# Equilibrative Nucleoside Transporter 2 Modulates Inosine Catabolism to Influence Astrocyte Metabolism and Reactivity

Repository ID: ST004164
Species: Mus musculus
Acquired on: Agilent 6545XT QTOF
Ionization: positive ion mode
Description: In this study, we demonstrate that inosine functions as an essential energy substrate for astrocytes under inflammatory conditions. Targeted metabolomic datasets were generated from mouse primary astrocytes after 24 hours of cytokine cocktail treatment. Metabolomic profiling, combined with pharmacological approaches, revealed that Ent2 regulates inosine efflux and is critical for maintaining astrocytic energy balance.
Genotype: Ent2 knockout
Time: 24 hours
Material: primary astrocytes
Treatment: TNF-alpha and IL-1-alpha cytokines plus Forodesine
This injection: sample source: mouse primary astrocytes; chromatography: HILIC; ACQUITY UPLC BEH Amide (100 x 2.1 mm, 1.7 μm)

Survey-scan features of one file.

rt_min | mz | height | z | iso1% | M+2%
2.76 | 183.102 | 3.4e2 | - | - | -
2.77 | 163.976 | 1.2e3 | - | - | -
2.77 | 199.144 | 7.8e2 | - | - | -
2.77 | 234.127 | 5.3e2 | - | - | -
2.77 | 648.060 | 4.8e2 | - | - | -
2.77 | 276.100 | 4.7e2 | - | - | -
2.78 | 539.020 | 3.8e2 | - | - | -
2.79 | 94.023 | 1.4e3 | - | - | -
2.79 | 266.233 | 1.3e3 | - | - | -
2.79 | 130.086 | 1.0e3 | - | - | -
2.79 | 273.017 | 8.1e2 | - | - | -
2.79 | 119.049 | 5.4e2 | - | - | -
2.79 | 217.063 | 3.7e2 | - | - | -
2.80 | 222.196 | 9.7e2 | - | - | -
2.80 | 70.065 | 9.4e2 | - | - | -
2.80 | 153.138 | 8.3e2 | - | - | -
2.80 | 166.134 | 7.4e2 | - | - | -
2.80 | 127.024 | 7.0e2 | - | - | -
2.80 | 294.999 | 5.9e2 | - | - | -
2.80 | 94.065 | 4.5e2 | - | - | -
2.80 | 359.123 | 4.2e2 | - | - | -
2.80 | 524.047 | 4.0e2 | - | - | -
2.80 | 414.000 | 3.9e2 | - | - | -
2.80 | 277.139 | 3.3e2 | - | - | -
2.80 | 148.097 | 2.4e2 | - | - | -
2.80 | 130.097 | 6.5e2 | - | - | -
2.80 | 174.160 | 3.5e2 | - | - | -
2.81 | 98.060 | 9.4e2 | - | - | -
2.81 | 113.071 | 7.8e2 | - | - | -
2.81 | 85.910 | 4.3e2 | - | - | -
2.81 | 157.169 | 3.4e2 | - | - | -
2.81 | 128.126 | 3.0e2 | - | - | -
2.81 | 180.102 | 2.9e2 | - | - | -
2.82 | 208.180 | 9.0e2 | - | - | -
2.82 | 335.106 | 4.7e2 | - | - | -
2.82 | 136.061 | 4.4e2 | - | - | -
2.82 | 288.983 | 4.0e2 | - | - | -
2.82 | 315.239 | 3.8e2 | - | - | -
2.82 | 105.954 | 3.7e2 | - | - | -
2.82 | 153.091 | 3.6e2 | - | - | -
2.82 | 169.133 | 2.8e2 | - | - | -
2.83 | 185.960 | 1.4e3 | - | - | -
2.83 | 200.094 | 1.3e3 | - | - | -
2.83 | 103.955 | 8.3e2 | - | - | -
2.83 | 194.117 | 7.9e2 | - | - | -
2.83 | 196.144 | 6.7e2 | - | - | -
2.83 | 93.070 | 4.3e2 | - | - | -
2.83 | 124.076 | 3.7e2 | - | - | -
2.83 | 310.966 | 3.6e2 | - | - | -
2.83 | 140.124 | 3.4e2 | - | - | -
2.83 | 296.243 | 3.1e2 | - | - | -
2.83 | 261.174 | 2.8e2 | - | - | -
2.83 | 121.040 | 2.4e2 | - | - | -
2.84 | 435.986 | 4.6e2 | - | - | -
2.84 | 441.995 | 4.1e2 | - | - | -
2.84 | 142.142 | 4.0e2 | - | - | -
2.84 | 198.159 | 4.0e2 | - | - | -
2.85 | 145.050 | 1.4e3 | - | - | -
2.85 | 271.248 | 7.9e2 | - | - | -
2.85 | 201.933 | 4.7e2 | - | - | -
2.92 | 316.981 | 6.7e2 | - | - | -
2.93 | 182.082 | 9.5e2 | - | - | -
2.93 | 138.055 | 9.2e2 | - | - | -
2.93 | 158.996 | 4.8e2 | - | - | -
2.94 | 332.956 | 4.7e2 | - | - | -
2.95 | 285.227 | 1.4e3 | - | - | -
2.95 | 165.054 | 1.2e3 | - | - | -
2.95 | 189.018 | 5.5e2 | - | - | -
2.95 | 123.044 | 5.3e2 | - | - | -
2.95 | 441.993 | 4.2e2 | - | - | -
2.95 | 245.971 | 4.1e2 | - | - | -
2.95 | 156.113 | 6.1e2 | - | - | -
2.96 | 200.094 | 9.6e2 | - | - | -
2.96 | 134.118 | 7.4e2 | - | - | -
2.96 | 226.091 | 5.5e2 | - | - | -
2.96 | 77.038 | 3.9e2 | - | - | -
2.96 | 125.025 | 3.7e2 | - | - | -
2.96 | 101.060 | 3.6e2 | - | - | -
2.96 | 250.127 | 3.2e2 | - | - | -
2.97 | 310.965 | 6.5e2 | - | - | -
2.97 | 91.054 | 5.2e2 | - | - | -
2.97 | 167.107 | 4.2e2 | - | - | -
2.97 | 139.051 | 4.0e2 | - | - | -
2.98 | 104.082 | 1.2e3 | - | - | -
2.98 | 294.996 | 4.2e2 | - | - | -
2.98 | 168.043 | 3.6e2 | - | - | -
2.98 | 217.064 | 3.1e2 | - | - | -
2.99 | 141.065 | 1.5e3 | - | - | -
2.99 | 196.144 | 1.2e3 | - | - | -
2.99 | 104.071 | 8.5e2 | - | - | -
2.99 | 241.201 | 7.0e2 | - | - | -
2.99 | 138.066 | 6.1e2 | - | - | -
2.99 | 435.983 | 5.0e2 | - | - | -
2.99 | 75.985 | 3.8e2 | - | - | -
2.99 | 95.086 | 3.7e2 | - | - | -
2.99 | 457.964 | 3.5e2 | - | - | -
2.99 | 113.060 | 3.3e2 | - | - | -
2.99 | 201.100 | 3.1e2 | - | - | -
3.00 | 122.081 | 9.3e2 | - | - | -
3.00 | 103.955 | 9.2e2 | - | - | -
3.00 | 75.092 | 7.7e2 | - | - | -
3.00 | 420.013 | 7.4e2 | - | - | -
3.00 | 103.086 | 5.9e2 | - | - | -
3.00 | 262.121 | 4.5e2 | - | - | -
3.00 | 213.207 | 3.9e2 | - | - | -
3.00 | 105.953 | 3.7e2 | - | - | -
3.00 | 115.076 | 3.7e2 | - | - | -
3.00 | 116.107 | 1.1e3 | - | - | -
3.00 | 142.142 | 7.3e2 | - | - | -
3.00 | 361.190 | 6.3e2 | - | - | -
3.00 | 125.071 | 5.2e2 | - | - | -
3.00 | 139.075 | 4.2e2 | - | - | -
3.00 | 545.027 | 3.8e2 | - | - | -
3.00 | 134.026 | 3.6e2 | - | - | -
3.00 | 99.044 | 3.5e2 | - | - | -
3.00 | 108.080 | 3.2e2 | - | - | -
3.01 | 163.971 | 1.3e3 | - | - | -
3.01 | 795.055 | 6.0e2 | - | - | -
3.01 | 119.089 | 4.6e2 | - | - | -
3.01 | 670.040 | 4.2e2 | - | - | -
3.01 | 296.243 | 3.4e2 | - | - | -
3.02 | 106.087 | 4.1e2 | - | - | -
3.02 | 359.123 | 3.9e2 | - | - | -
3.03 | 413.998 | 7.7e2 | - | - | -
3.03 | 539.020 | 6.3e2 | - | - | -
3.04 | 648.058 | 6.8e2 | - | - | -
3.04 | 399.028 | 3.1e2 | - | - | -
3.05 | 376.050 | 1.3e3 | - | - | -
3.05 | 1023.101 | 5.3e2 | - | - | -
3.05 | 525.042 | 4.9e2 | - | - | -
3.05 | 524.047 | 4.9e2 | - | - | -
3.05 | 395.024 | 3.3e2 | - | - | -
3.05 | 898.085 | 3.3e2 | - | - | -
3.05 | 120.102 | 1.5e3 | - | - | -
3.05 | 751.093 | 8.8e2 | - | - | -
3.05 | 876.107 | 5.9e2 | - | - | -
3.05 | 503.062 | 5.1e2 | - | - | -
3.05 | 628.076 | 3.8e2 | - | - | -
3.05 | 585.552 | 3.4e2 | - | - | -
3.05 | 387.036 | 3.3e2 | - | - | -
3.07 | 288.983 | 7.7e2 | - | - | -
3.07 | 273.014 | 7.4e2 | - | - | -
3.09 | 260.069 | 1.3e3 | - | - | -
3.09 | 112.076 | 1.1e3 | - | - | -
3.10 | 59.060 | 1.2e3 | - | - | -
3.10 | 102.091 | 6.5e2 | - | - | -
3.10 | 316.982 | 6.1e2 | - | - | -
3.10 | 376.200 | 4.0e2 | - | - | -
3.10 | 310.966 | 4.0e2 | - | - | -
3.10 | 129.102 | 1.3e3 | - | - | -
3.10 | 123.055 | 1.1e3 | - | - | -
3.10 | 131.117 | 1.1e3 | - | - | -
3.10 | 271.158 | 9.5e2 | - | - | -
3.10 | 332.956 | 4.2e2 | - | - | -
3.11 | 248.149 | 1.4e3 | - | - | -
3.11 | 84.996 | 5.1e2 | - | - | -
3.11 | 245.971 | 4.3e2 | - | - | -
3.12 | 164.128 | 1.0e3 | - | - | -
3.12 | 222.112 | 6.0e2 | - | - | -
3.12 | 386.275 | 3.2e2 | - | - | -
3.13 | 90.091 | 9.4e2 | - | - | -
3.13 | 85.910 | 4.9e2 | - | - | -
3.14 | 92.050 | 1.5e3 | - | - | -
3.14 | 158.997 | 7.1e2 | - | - | -
3.14 | 93.057 | 4.6e2 | - | - | -
3.14 | 148.097 | 4.3e2 | - | - | -
3.14 | 125.026 | 4.3e2 | - | - | -
3.14 | 202.101 | 4.0e2 | - | - | -
3.14 | 79.054 | 4.0e2 | - | - | -
3.14 | 79.042 | 3.3e2 | - | - | -
3.15 | 100.075 | 1.1e3 | - | - | -
3.15 | 113.115 | 9.5e2 | - | - | -
3.15 | 101.008 | 9.2e2 | - | - | -
3.15 | 175.102 | 4.5e2 | - | - | -
3.15 | 202.154 | 4.3e2 | - | - | -
3.15 | 304.168 | 4.1e2 | - | - | -
3.15 | 140.126 | 3.9e2 | - | - | -
3.15 | 142.035 | 3.9e2 | - | - | -
3.15 | 122.096 | 3.5e2 | - | - | -
3.15 | 196.169 | 3.5e2 | - | - | -
3.15 | 328.222 | 2.6e2 | - | - | -
3.15 | 93.070 | 6.1e2 | - | - | -
3.15 | 81.070 | 4.4e2 | - | - | -
3.15 | 217.118 | 3.7e2 | - | - | -
3.15 | 210.196 | 2.9e2 | - | - | -
3.15 | 225.207 | 2.9e2 | - | - | -
3.16 | 153.138 | 5.5e2 | - | - | -
3.16 | 217.230 | 3.1e2 | - | - | -
3.17 | 83.060 | 1.2e3 | - | - | -
3.17 | 124.076 | 7.3e2 | - | - | -
3.17 | 110.071 | 7.2e2 | - | - | -
3.17 | 101.070 | 6.6e2 | - | - | -
3.17 | 229.155 | 5.0e2 | - | - | -
3.17 | 156.077 | 3.4e2 | - | - | -
3.17 | 330.231 | 2.9e2 | - | - | -
3.18 | 169.086 | 4.2e2 | - | - | -
3.18 | 152.070 | 4.2e2 | - | - | -
3.18 | 189.087 | 4.0e2 | - | - | -
3.18 | 99.972 | 3.5e2 | - | - | -
3.19 | 261.174 | 6.2e2 | - | - | -
3.19 | 125.071 | 4.8e2 | - | - | -
3.19 | 127.074 | 2.9e2 | - | - | -
3.20 | 241.154 | 1.3e3 | - | - | -
3.20 | 99.081 | 1.1e3 | - | - | -
3.20 | 123.081 | 8.5e2 | - | - | -
3.20 | 128.126 | 6.5e2 | - | - | -
3.20 | 109.076 | 6.1e2 | - | - | -
3.20 | 147.077 | 5.3e2 | - | - | -
3.20 | 121.102 | 4.1e2 | - | - | -
3.20 | 91.054 | 3.9e2 | - | - | -
3.20 | 119.089 | 3.7e2 | - | - | -
3.20 | 335.105 | 1.5e3 | - | - | -
3.20 | 160.042 | 8.6e2 | - | - | -
3.20 | 143.018 | 7.6e2 | - | - | -
3.20 | 223.977 | 4.9e2 | - | - | -
3.20 | 109.101 | 3.5e2 | - | - | -
3.21 | 83.911 | 1.1e3 | - | - | -
3.21 | 103.086 | 7.1e2 | - | - | -
3.21 | 262.981 | 5.3e2 | - | - | -
3.21 | 183.103 | 2.6e2 | - | - | -
3.21 | 146.026 | 2.6e2 | - | - | -
3.22 | 97.076 | 1.5e3 | - | - | -
3.22 | 82.065 | 1.3e3 | - | - | -
3.22 | 187.108 | 1.1e3 | - | - | -
3.22 | 194.117 | 1.1e3 | - | - | -
3.22 | 95.086 | 4.8e2 | - | - | -
3.22 | 105.954 | 4.8e2 | - | - | -
3.22 | 104.993 | 3.7e2 | - | - | -
3.22 | 315.239 | 3.4e2 | - | - | -
3.23 | 122.081 | 8.5e2 | - | - | -
3.23 | 99.044 | 4.6e2 | - | - | -
3.23 | 128.070 | 4.3e2 | - | - | -
3.23 | 140.002 | 3.6e2 | - | - | -
3.23 | 399.346 | 3.4e2 | - | - | -
3.23 | 153.091 | 3.3e2 | - | - | -
3.23 | 143.081 | 2.8e2 | - | - | -
3.24 | 125.107 | 1.3e3 | - | - | -
3.24 | 103.955 | 1.3e3 | - | - | -
3.24 | 130.159 | 5.5e2 | - | - | -
3.24 | 101.060 | 3.9e2 | - | - | -
3.24 | 156.149 | 3.6e2 | - | - | -
3.25 | 143.154 | 8.6e2 | - | - | -
3.25 | 236.148 | 7.0e2 | - | - | -
3.25 | 127.051 | 6.1e2 | - | - | -
3.25 | 201.102 | 4.6e2 | - | - | -
3.25 | 149.024 | 4.4e2 | - | - | -
3.25 | 108.080 | 3.4e2 | - | - | -
3.25 | 157.169 | 5.8e2 | - | - | -
3.25 | 184.180 | 2.6e2 | - | - | -
3.26 | 268.090 | 1.2e3 | - | - | -
3.26 | 96.080 | 8.9e2 | - | - | -
3.26 | 97.065 | 8.0e2 | - | - | -
3.26 | 55.054 | 5.8e2 | - | - | -
3.26 | 229.082 | 5.4e2 | - | - | -
3.26 | 77.038 | 4.9e2 | - | - | -
3.26 | 136.062 | 4.2e2 | - | - | -
3.26 | 244.158 | 4.0e2 | - | - | -
3.26 | 245.160 | 3.8e2 | - | - | -
3.26 | 320.163 | 3.4e2 | - | - | -
3.26 | 79.054 | 3.3e2 | - | - | -
3.26 | 330.231 | 2.7e2 | - | - | -
3.27 | 144.927 | 1.5e3 | - | - | -
3.27 | 246.108 | 1.2e3 | - | - | -
3.27 | 100.040 | 1.0e3 | - | - | -
3.27 | 167.107 | 4.7e2 | - | - | -
3.27 | 109.064 | 3.6e2 | - | - | -
3.27 | 196.170 | 2.9e2 | - | - | -
3.28 | 214.154 | 1.1e3 | - | - | -
3.28 | 169.096 | 5.2e2 | - | - | -
3.29 | 95.060 | 1.0e3 | - | - | -
3.29 | 76.076 | 3.2e2 | - | - | -
3.30 | 298.813 | 9.2e2 | - | - | -
3.30 | 213.207 | 4.3e2 | - | - | -
3.32 | 428.794 | 1.2e3 | - | - | -
3.32 | 191.982 | 1.0e3 | - | - | -
3.32 | 414.761 | 8.3e2 | - | - | -
3.32 | 528.769 | 8.2e2 | - | - | -
3.32 | 512.736 | 6.5e2 | - | - | -
3.32 | 332.817 | 4.5e2 | - | - | -
3.33 | 608.716 | 1.4e3 | - | - | -
3.33 | 706.693 | 1.2e3 | - | - | -
3.33 | 708.689 | 1.1e3 | - | - | -
3.33 | 624.747 | 9.5e2 | - | - | -
3.33 | 180.872 | 9.1e2 | - | - | -
3.33 | 610.714 | 8.8e2 | - | - | -
3.33 | 292.882 | 8.0e2 | - | - | -
3.33 | 316.919 | 7.4e2 | - | - | -
3.33 | 626.745 | 6.3e2 | - | - | -
3.33 | 572.777 | 4.9e2 | - | - | -
3.33 | 757.678 | 4.9e2 | - | - | -
3.33 | 194.905 | 4.2e2 | - | - | -
3.34 | 374.827 | 1.5e3 | - | - | -
3.34 | 486.836 | 1.4e3 | - | - | -
3.34 | 806.664 | 1.4e3 | - | - | -
3.34 | 804.670 | 1.1e3 | 1 | 61 | -
3.34 | 904.641 | 1.0e3 | 1 | 35 | -
3.34 | 902.646 | 6.7e2 | 1 | 85 | -
3.34 | 1102.587 | 6.1e2 | - | - | -
3.34 | 586.811 | 6.0e2 | - | - | -
3.34 | 756.680 | 5.4e2 | - | - | -
3.34 | 722.724 | 4.9e2 | - | - | -
3.34 | 736.713 | 4.9e2 | - | - | -
3.34 | 953.629 | 4.8e2 | - | - | -
3.35 | 584.813 | 1.4e3 | - | - | -
3.35 | 1100.595 | 1.1e3 | - | - | -
3.35 | 1098.599 | 7.2e2 | - | - | -
3.35 | 1002.618 | 6.8e2 | - | - | -
3.35 | 488.835 | 6.7e2 | - | - | -
3.35 | 932.666 | 6.5e2 | 1 | 71 | -
3.35 | 785.701 | 6.5e2 | 1 | 61 | -
3.35 | 1000.623 | 6.3e2 | - | - | -
3.35 | 883.677 | 5.2e2 | - | - | -
3.35 | 834.689 | 4.7e2 | - | - | -
3.35 | 835.687 | 4.1e2 | - | - | -
3.35 | 952.633 | 3.6e2 | - | - | -
3.35 | 882.678 | 3.0e2 | - | - | -
3.35 | 964.682 | 1.0e3 | - | - | -
3.35 | 768.729 | 8.8e2 | - | - | -
3.35 | 866.707 | 7.9e2 | - | - | -
3.35 | 237.918 | 4.8e2 | - | - | -
3.35 | 981.654 | 4.7e2 | 1 | 74 | -
3.35 | 814.723 | 4.1e2 | - | - | -
3.35 | 911.700 | 4.1e2 | - | - | -
3.35 | 1198.574 | 4.0e2 | - | - | -
3.35 | 931.669 | 3.8e2 | - | - | -
3.35 | 1129.617 | 3.2e2 | - | - | -
3.35 | 512.873 | 3.1e2 | - | - | -
3.35 | 1080.632 | 2.7e2 | - | - | -
3.36 | 884.677 | 5.9e2 | - | - | -
3.36 | 813.722 | 3.2e2 | - | - | -
3.36 | 1108.652 | 2.9e2 | - | - | -
3.36 | 913.199 | 2.9e2 | - | - | -
3.37 | 1062.659 | 7.0e2 | - | - | -
3.37 | 912.699 | 6.3e2 | 1 | 83 | -
3.37 | 1010.677 | 4.3e2 | 1 | 93 | -
3.37 | 1258.611 | 3.4e2 | - | - | -
3.37 | 962.188 | 3.3e2 | - | - | -
3.37 | 433.871 | 3.2e2 | - | - | -
3.38 | 238.913 | 7.9e2 | - | - | -
3.38 | 1354.591 | 4.1e2 | - | - | -
3.39 | 1254.618 | 4.7e2 | - | - | -
3.40 | 728.797 | 1.0e3 | - | - | -
3.40 | 434.867 | 4.9e2 | - | - | -
3.40 | 1137.671 | 3.5e2 | 1 | 101 | -
3.40 | 1452.569 | 2.7e2 | - | - | -
3.40 | 826.773 | 1.2e3 | - | - | -
3.40 | 1021.730 | 4.3e2 | - | - | -
3.40 | 632.818 | 3.7e2 | - | - | -
3.41 | 1256.615 | 6.0e2 | - | - | -
3.41 | 140.937 | 4.2e2 | - | - | -
3.43 | 924.750 | 1.1e3 | - | - | -
3.44 | 1118.705 | 1.5e3 | - | - | -
3.44 | 1216.681 | 7.5e2 | - | - | -
3.44 | 631.822 | 4.2e2 | - | - | -
3.45 | 1116.706 | 1.4e3 | - | - | -
3.45 | 335.895 | 1.0e3 | - | - | -
3.45 | 1218.678 | 3.1e2 | - | - | -
3.46 | 431.873 | 7.5e2 | - | - | -
3.46 | 1022.726 | 7.2e2 | - | - | -
3.46 | 1119.705 | 4.8e2 | - | - | -
3.46 | 1186.662 | 2.8e2 | - | - | -
3.47 | 1019.731 | 6.3e2 | - | - | -
3.50 | 1117.706 | 6.2e2 | - | - | -
3.50 | 1412.633 | 3.9e2 | - | - | -
3.50 | 1166.693 | 3.9e2 | - | - | -
3.51 | 1120.703 | 5.4e2 | - | - | -
3.52 | 1214.682 | 6.5e2 | - | - | -
3.54 | 1314.657 | 3.4e2 | - | - | -
3.54 | 1167.692 | 3.9e2 | - | - | -
3.59 | 1217.681 | 3.1e2 | - | - | -
3.63 | 1215.682 | 3.8e2 | - | - | -
3.74 | 1198.707 | 2.9e2 | - | - | -
3.75 | 808.801 | 8.2e2 | - | - | -
3.75 | 1100.731 | 4.6e2 | - | - | -
3.75 | 1102.729 | 4.0e2 | - | - | -
3.75 | 709.829 | 2.7e2 | - | - | -
3.76 | 906.777 | 8.9e2 | - | - | -
3.76 | 1004.753 | 6.1e2 | - | - | -
3.76 | 614.846 | 3.2e2 | - | - | -
3.77 | 710.824 | 9.2e2 | - | - | -
3.78 | 904.779 | 1.3e3 | - | - | -
3.78 | 1002.755 | 9.0e2 | - | - | -
3.79 | 888.805 | 7.5e2 | - | - | -
3.79 | 692.853 | 1.5e3 | - | - | -
3.79 | 792.827 | 8.0e2 | - | - | -
3.79 | 694.850 | 6.8e2 | - | - | -
3.80 | 220.941 | 1.2e3 | - | - | -
3.80 | 498.898 | 1.2e3 | - | - | -
3.81 | 890.939 | 1.5e3 | - | - | -
3.81 | 302.944 | 1.5e3 | - | - | -
3.82 | 1038.970 | 7.9e2 | - | - | -
3.83 | 1120.972 | 6.1e2 | - | - | -
3.84 | 1187.000 | 7.5e2 | - | - | -
3.84 | 1269.003 | 3.0e2 | - | - | -
3.85 | 1089.025 | 1.3e3 | - | - | -
3.85 | 1171.026 | 1.0e3 | - | - | -
3.85 | 933.006 | 4.5e2 | - | - | -
3.85 | 974.007 | 4.0e2 | - | - | -
3.87 | 1022.996 | 1.4e3 | - | - | -
3.87 | 702.973 | 1.4e3 | - | - | -
